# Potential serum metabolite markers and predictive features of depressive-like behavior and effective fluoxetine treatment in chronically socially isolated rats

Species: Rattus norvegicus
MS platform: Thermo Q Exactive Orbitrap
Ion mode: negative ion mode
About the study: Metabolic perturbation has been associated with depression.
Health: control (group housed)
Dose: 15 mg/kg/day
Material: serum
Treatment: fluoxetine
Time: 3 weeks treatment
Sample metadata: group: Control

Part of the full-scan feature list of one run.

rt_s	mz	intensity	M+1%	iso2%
635	173.963	2.6e5	-	-
635	244.968	1.9e5	-	-
635	157.013	1.4e5	-	-
635	116.922	1.0e5	-	-
635	303.083	7.6e4	-	-
635	111.021	7.6e4	-	-
635	203.018	4.9e4	-	-
635	138.032	3.3e4	-	-
635	236.078	2.4e4	-	-
635	124.042	1.6e4	-	-
635	290.088	1.5e4	-	-
635	209.056	1.4e4	-	-
635	159.104	9.1e3	-	-
638	95.977	1.1e5	-	-
638	89.034	6.0e4	-	-
642	245.114	1.8e5	-	-
642	218.992	6.8e4	-	-
645	374.026	4.5e5	-	-
645	118.932	2.2e5	-	-
645	543.947	2.2e5	-	-
645	459.985	1.9e5	-	-
645	89.003	1.0e5	-	-
645	89.016	6.0e4	-	-
645	89.010	1.7e4	-	-
648	720.687	4.6e5	-	-
648	625.911	4.3e5	-	-
648	759.670	4.1e5	-	-
648	804.648	3.9e5	-	-
648	760.669	3.2e5	-	-
648	384.839	3.1e5	-	-
648	709.872	2.8e5	-	-
648	886.611	2.5e5	-	-
648	793.833	2.0e5	-	-
648	424.870	1.9e5	-	-
648	300.878	1.8e5	-	-
648	843.631	1.8e5	-	-
648	340.908	1.7e5	-	-
648	508.831	1.4e5	-	-
648	711.870	1.4e5	-	-
648	532.792	1.1e5	-	-
